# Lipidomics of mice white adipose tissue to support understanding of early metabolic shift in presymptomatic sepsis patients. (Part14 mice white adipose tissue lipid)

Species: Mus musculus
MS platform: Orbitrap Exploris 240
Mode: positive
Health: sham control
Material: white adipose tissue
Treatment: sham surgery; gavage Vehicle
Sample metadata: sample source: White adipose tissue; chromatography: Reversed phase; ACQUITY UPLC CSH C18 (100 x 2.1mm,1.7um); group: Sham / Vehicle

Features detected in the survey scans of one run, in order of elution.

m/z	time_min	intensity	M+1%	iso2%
1181.188	11.18	4.4e5	54	-
670.188	11.19	5.1e6	62	48
777.563	11.19	4.4e5	-	-
774.253	11.21	5.0e6	72	53
720.294	11.21	5.2e5	60	47
968.206	11.23	4.7e6	93	89
1024.268	11.23	6.5e5	88	70
997.237	11.23	5.9e5	-	-
1068.132	11.24	4.7e5	62	-
972.203	11.25	1.3e6	45	21
996.236	11.25	5.3e5	-	-
1100.266	11.26	4.4e6	106	-
1103.265	11.26	2.9e6	58	30
1086.250	11.26	1.3e6	102	100
1065.133	11.26	6.4e5	-	-
1076.231	11.27	1.1e6	-	-
1089.249	11.28	8.8e5	-	-
1067.132	11.29	6.7e5	-	-
1066.134	11.29	5.8e5	-	-
1072.234	11.32	3.5e6	98	88
1077.229	11.32	5.3e5	-	-
778.229	11.32	4.1e5	-	-
1148.306	11.36	1.3e6	105	105
800.617	11.39	5.3e5	57	-
777.233	11.41	5.3e5	-	-
851.252	11.43	1.3e6	76	39
1222.325	11.43	1.1e6	110	-
1226.323	11.43	6.1e5	-	-
850.251	11.44	1.4e6	-	-
820.193	11.47	9.9e5	55	-
817.193	11.49	2.8e6	73	66
855.149	11.49	2.5e6	-	-
856.150	11.49	2.2e6	87	48
862.251	11.50	3.2e6	-	-
865.250	11.50	1.2e6	52	-
835.116	11.50	5.1e5	77	43
835.137	11.50	4.4e5	71	34
890.282	11.50	4.1e5	67	-
860.237	11.50	4.0e5	-	-
876.266	11.52	7.3e5	86	-
863.252	11.53	2.4e6	-	-
864.250	11.55	2.2e6	-	-
596.525	11.58	5.5e5	44	-
1114.318	11.60	3.6e5	106	-
1058.256	11.62	1.9e6	102	94
1086.293	11.63	4.2e5	87	78
878.246	11.64	5.8e5	88	64
989.235	11.66	7.6e5	41	-
1040.295	11.67	5.1e5	101	93
984.237	11.68	5.6e6	97	87
663.496	11.69	4.3e5	-	-
1012.266	11.70	6.7e5	92	81
658.541	11.71	8.8e5	45	-
778.247	11.72	5.4e5	47	-
774.253	11.73	4.2e6	77	57
1104.174	11.75	7.3e5	-	-
1100.266	11.77	3.0e6	109	103
1105.173	11.81	8.1e5	96	67
1090.247	11.81	4.0e5	50	27
660.556	11.82	9.5e5	48	-
1076.228	11.83	6.7e5	-	-
800.617	11.84	1.4e6	-	-
1148.306	11.84	6.6e5	99	105
681.485	11.84	4.0e5	33	-
1121.221	11.84	3.8e5	-	-
1086.249	11.86	1.0e6	97	93
702.543	11.86	9.5e5	41	-
1065.133	11.86	5.5e5	86	83
801.620	11.89	7.1e5	27	-
1072.305	11.89	6.4e5	-	-
1118.222	11.89	5.7e5	102	-
1075.297	11.89	4.7e5	38	-
1072.234	11.91	2.3e6	101	88
622.541	11.94	5.7e5	47	-
960.361	11.97	6.5e5	-	-
961.362	11.97	6.5e5	78	45
684.556	11.97	5.0e5	-	-
1163.288	12.00	6.5e5	89	53
1162.289	12.00	5.4e5	-	-
1134.255	12.02	1.5e6	109	-
1191.317	12.02	7.6e5	105	68
1190.316	12.02	6.4e5	-	-
1133.331	12.07	5.8e5	93	53
1079.265	12.07	5.6e5	58	18
752.559	12.08	1.4e6	47	-
1076.272	12.09	8.6e5	101	98
1132.330	12.09	5.0e5	-	-
728.229	12.12	1.3e6	65	49
788.269	12.13	2.9e6	70	60
792.267	12.14	4.1e5	43	-
1026.282	12.19	2.4e6	94	87
991.183	12.19	1.1e6	65	38
949.199	12.19	9.2e5	79	71
1005.166	12.20	2.6e6	94	96
990.188	12.20	8.3e5	-	-
1040.297	12.21	1.9e6	100	99
759.637	12.22	1.2e6	53	-
936.269	12.22	9.1e5	75	69
1011.250	12.22	6.5e5	-	-
1010.250	12.22	4.8e5	-	-
990.235	12.23	1.2e6	-	-
1009.165	12.24	1.3e6	-	-
712.289	12.24	4.9e5	68	42
952.199	12.24	4.3e5	-	-
964.301	12.26	6.2e5	-	-
965.302	12.26	6.1e5	-	-
1072.234	12.30	2.1e6	-	-
1102.266	12.31	3.9e6	67	39
1086.249	12.31	9.8e5	108	100
1010.166	12.31	7.9e5	80	-
1090.247	12.31	3.8e5	63	-
1067.133	12.31	3.7e5	72	-
1074.233	12.33	1.8e6	68	38
1105.264	12.33	7.1e5	45	17
1100.266	12.34	3.8e6	101	-
762.601	12.34	1.4e6	43	-
1066.134	12.34	4.0e5	-	-
1148.308	12.35	7.1e5	111	109
744.261	12.35	5.3e5	-	-
610.221	12.36	3.2e6	56	41
740.265	12.36	2.8e6	68	52
1193.316	12.37	1.0e6	-	-
1134.254	12.39	3.9e6	113	101
1190.316	12.39	1.4e6	111	104
1176.293	12.39	3.8e5	96	102
1194.314	12.42	7.4e5	-	-
1162.285	12.43	8.0e5	115	-
650.536	12.43	4.6e5	41	-
622.221	12.45	5.2e5	-	-
836.258	12.48	1.1e6	56	-
834.260	12.50	1.4e6	-	-
709.516	12.52	3.7e5	-	-
835.259	12.54	1.1e6	-	-
1011.327	12.55	1.1e6	91	-
672.262	12.56	4.9e5	-	-
589.480	12.58	1.1e6	59	-
1010.326	12.59	1.2e6	-	-
938.285	12.60	2.4e6	-	-
939.285	12.60	2.3e6	83	48
584.525	12.60	1.7e6	33	-
938.342	12.60	6.3e5	-	-
1028.178	12.60	5.8e5	-	-
832.241	12.60	4.7e5	64	-
1257.187	12.60	4.0e5	-	-
951.359	12.61	3.4e6	-	-
925.326	12.61	1.2e6	32	-
1075.233	12.61	1.1e6	45	-
1067.133	12.61	4.8e5	-	-
908.314	12.61	4.1e5	-	-
1103.265	12.62	2.4e6	-	-
359.028	12.62	1.6e6	25	21
919.309	12.62	1.3e6	-	-
203.086	12.62	1.0e6	-	-
1029.177	12.62	7.2e5	63	-
605.454	12.62	6.1e5	-	-
1052.158	12.62	5.1e5	-	-
223.328	12.62	4.5e5	-	-
223.577	12.62	3.8e5	-	-
202.078	12.64	5.6e6	11	-
1100.266	12.64	3.9e6	-	-
934.347	12.64	3.2e6	-	-
355.070	12.64	2.3e6	29	19
893.207	12.64	2.2e6	81	-
816.215	12.64	2.2e6	-	-
937.346	12.64	1.3e6	-	-
906.315	12.64	8.1e5	-	-
1086.247	12.64	6.1e5	-	-
281.051	12.64	5.3e5	-	-
549.488	12.64	4.4e5	-	-
1027.174	12.64	4.2e5	-	-
446.120	12.64	3.8e5	-	-
935.348	12.65	3.2e6	-	-
817.214	12.65	1.9e6	42	-
894.413	12.65	1.8e6	-	-
952.360	12.65	1.8e6	52	-
268.978	12.65	1.2e6	-	-
777.233	12.65	7.1e5	62	-
728.558	12.65	6.2e5	-	-
878.276	12.65	5.1e5	64	-
300.145	12.65	5.0e5	-	-
1068.131	12.65	4.3e5	-	-
923.329	12.66	5.5e6	52	-
1073.238	12.66	1.6e6	79	-
1072.235	12.66	1.5e6	-	-
933.324	12.66	1.2e6	-	-
1088.252	12.66	7.8e5	60	44
893.448	12.66	7.5e5	-	-
918.312	12.66	5.2e5	-	-
225.043	12.66	4.1e5	-	-
899.294	12.67	3.8e6	36	-
285.010	12.67	7.6e5	-	-
1087.250	12.67	6.5e5	-	-
223.078	12.67	5.4e5	-	-
415.037	12.67	5.4e5	-	-
877.273	12.67	4.8e5	-	-
1101.267	12.68	3.8e6	100	-
815.213	12.68	2.5e6	-	-
893.415	12.68	2.3e6	-	-
299.062	12.68	2.0e6	20	19
1104.263	12.68	1.4e6	50	25
308.026	12.68	7.4e5	-	-
907.313	12.68	7.2e5	-	-
634.541	12.68	6.9e5	-	-
819.212	12.68	5.9e5	-	-
1065.135	12.68	5.8e5	80	-
954.355	12.68	4.0e5	-	-
1051.159	12.68	3.8e5	-	-
936.346	12.69	2.4e6	-	-
892.391	12.69	2.0e6	58	69
914.233	12.69	1.8e6	71	41
811.670	12.69	1.2e6	49	-
596.223	12.69	4.4e5	-	-
288.922	12.69	4.3e5	-	-
429.089	12.70	5.1e5	-	-
952.267	12.70	3.9e5	-	-
965.302	12.73	5.1e6	94	55
722.527	12.74	3.9e5	-	-
964.301	12.75	5.2e6	-	-
936.270	12.75	7.1e5	-	-
785.654	12.77	7.3e5	-	-
969.300	12.77	6.9e5	52	-
937.270	12.79	6.1e5	-	-
834.217	12.79	4.7e5	-	-
1010.253	12.84	9.3e5	-	-
990.187	12.86	1.4e6	-	-
822.276	12.86	1.0e6	49	-
991.240	12.90	5.1e5	-	-
952.197	12.90	3.9e5	-	-
949.199	12.95	6.1e5	82	-
846.310	12.95	5.2e5	83	-
638.572	12.96	4.7e5	50	-
631.470	12.98	1.3e6	-	-
660.555	12.99	1.2e6	43	13
616.499	12.99	1.0e6	-	-
665.510	13.00	5.1e5	42	-
1076.271	13.02	4.1e5	-	-
1133.332	13.03	3.7e5	109	-
668.263	13.04	1.6e6	66	42
1077.269	13.05	4.4e5	108	66
566.551	13.07	4.7e5	-	-
989.186	13.08	2.5e6	-	-
1026.283	13.09	6.5e6	95	90
1005.166	13.09	4.2e6	88	92
991.184	13.09	4.0e6	61	36
990.190	13.09	3.4e6	-	-
1010.325	13.09	1.5e6	88	65
985.103	13.09	4.7e5	87	-
967.211	13.10	3.3e6	-	-
676.552	13.10	2.0e6	48	11
877.160	13.10	1.5e6	79	87
1011.252	13.10	9.5e5	-	-
985.372	13.10	5.6e5	-	-
1025.264	13.10	4.5e5	-	-
681.509	13.10	3.8e5	-	-
969.209	13.11	4.0e6	-	-
1148.307	13.11	1.1e6	112	-
1065.134	13.11	9.4e5	87	98
1051.151	13.11	9.2e5	81	61
1028.182	13.11	9.0e5	-	-
972.207	13.11	6.9e5	48	-
892.213	13.11	6.0e5	71	46
1030.175	13.11	5.8e5	66	-
1072.234	13.12	3.2e6	94	91
1104.264	13.12	3.0e6	52	27
1086.249	13.12	2.1e6	99	96
1050.203	13.12	1.2e6	-	-
814.634	13.12	9.6e5	63	-
1043.226	13.12	8.4e5	-	-
1042.226	13.12	7.3e5	-	-
732.542	13.12	4.8e5	-	-
928.268	13.12	3.9e5	-	-
738.549	13.14	1.3e6	-	-
1104.172	13.14	9.5e5	85	88
1160.230	13.14	8.1e5	111	-
709.516	13.14	5.9e5	-	-
1224.249	13.14	5.7e5	-	-
1027.179	13.14	5.5e5	-	-
796.583	13.14	5.3e5	-	-
801.162	13.14	4.7e5	-	-
438.379	13.14	3.9e5	-	-
1119.224	13.15	2.2e6	83	60
1162.295	13.15	1.4e6	113	110
1117.230	13.15	8.0e5	-	-
685.204	13.15	7.5e5	-	-
722.528	13.15	6.3e5	-	-
764.570	13.15	5.9e5	-	-
752.556	13.15	5.8e5	-	-
1206.364	13.15	4.3e5	-	-
1296.232	13.15	4.2e5	123	105
1190.316	13.16	6.1e6	104	110
638.572	13.16	5.4e6	48	-
834.257	13.16	5.0e6	81	64
652.588	13.16	4.7e6	46	-
313.274	13.16	4.0e6	24	-
1254.187	13.16	4.0e6	104	-
1060.255	13.16	3.7e6	-	-
1310.250	13.16	3.0e6	121	-
337.274	13.16	2.8e6	-	-
653.144	13.16	2.3e6	-	-
663.454	13.16	2.1e6	-	-
1002.287	13.16	1.9e6	-	-
1118.224	13.16	1.9e6	-	-
870.310	13.16	1.7e6	64	-
966.317	13.16	1.6e6	70	69
1176.295	13.16	1.5e6	73	90
954.264	13.16	1.4e6	-	-
1222.325	13.16	1.3e6	122	-
1140.255	13.16	1.2e6	-	-
1133.276	13.16	1.0e6	-	-
927.270	13.16	8.5e5	-	-
818.191	13.16	8.1e5	-	-
696.576	13.16	6.7e5	-	-
1054.355	13.16	6.7e5	-	-
686.204	13.16	6.2e5	-	-
1237.266	13.16	6.0e5	-	-
1282.214	13.16	5.3e5	-	-
1316.249	13.16	5.1e5	-	-
1284.215	13.16	4.8e5	-	-
512.416	13.16	4.5e5	-	-
575.503	13.17	6.4e6	-	-
651.145	13.17	4.4e6	-	-
652.146	13.17	3.4e6	-	-
593.514	13.17	2.8e6	-	-
680.480	13.17	1.8e6	-	-
677.466	13.17	1.7e6	-	-
952.261	13.17	1.3e6	-	-
1082.304	13.19	3.4e6	-	-
227.022	13.19	1.8e6	-	-
1075.110	13.20	3.9e6	-	-
308.026	13.20	2.8e6	-	-
225.043	13.20	2.6e6	-	-
360.363	13.20	2.2e6	-	-
268.822	13.20	2.1e6	-	-
268.072	13.20	2.0e6	-	-
227.451	13.20	1.9e6	-	-
281.051	13.20	1.6e6	-	-
285.010	13.21	6.6e6	-	-
1073.503	13.21	6.4e6	-	-
371.101	13.21	5.7e6	25	-
429.089	13.21	5.1e6	-	-
1098.321	13.21	4.6e6	-	-
356.070	13.21	4.5e6	-	-
268.081	13.21	4.3e6	-	-
1057.287	13.21	4.2e6	-	-
268.331	13.21	3.7e6	-	-
341.018	13.21	3.5e6	-	-
268.581	13.21	3.4e6	-	-
445.120	13.21	3.3e6	-	-
1086.321	13.21	3.2e6	106	-
227.448	13.21	2.7e6	-	-
415.037	13.21	2.7e6	-	-
268.830	13.21	2.6e6	-	-
357.067	13.21	2.2e6	-	-
792.584	13.22	1.7e6	-	-
778.198	13.23	2.2e6	-	-
1026.283	13.24	6.1e6	81	-
878.155	13.24	1.8e6	-	-
879.159	13.24	1.6e6	-	-
877.305	13.25	3.7e6	86	-
339.289	13.25	3.0e6	-	-
746.569	13.25	2.7e6	-	-
662.572	13.25	2.7e6	-	-
1148.306	13.25	1.6e6	62	-
703.482	13.25	1.5e6	-	-
1010.251	13.25	1.4e6	-	-
619.530	13.27	6.4e6	51	-
624.237	13.27	6.1e6	56	39
834.258	13.27	4.8e6	83	71
337.274	13.27	4.1e6	-	-
678.604	13.28	6.1e6	49	-
1106.172	13.28	2.8e6	61	-
1105.175	13.28	2.4e6	-	-
1104.173	13.28	1.7e6	-	-
1011.324	13.28	1.3e6	-	-
790.583	13.28	1.2e6	-	-
810.597	13.28	1.2e6	-	-
772.572	13.28	1.0e6	-	-
702.567	13.29	3.7e6	49	-
1160.233	13.29	2.5e6	98	91
1027.177	13.29	1.1e6	-	-
807.093	13.29	1.0e6	-	-
1015.267	13.30	3.4e6	-	-
952.263	13.30	2.1e6	80	64
764.569	13.30	1.7e6	-	-
821.604	13.30	1.3e6	-	-
1239.263	13.30	1.1e6	-	-
812.472	13.30	1.0e6	-	-
781.576	13.30	1.0e6	-	-
1352.405	13.30	9.7e5	124	-
751.557	13.30	9.7e5	-	-
802.248	13.30	9.4e5	-	-
797.144	13.30	7.5e5	-	-
1029.173	13.30	6.7e5	-	-
1296.343	13.31	5.8e6	-	-
1236.263	13.31	1.5e6	-	-
861.633	13.31	1.4e6	-	-
777.575	13.31	1.1e6	-	-
865.637	13.31	1.0e6	-	-
876.141	13.31	1.0e6	-	-
779.019	13.31	9.4e5	-	-
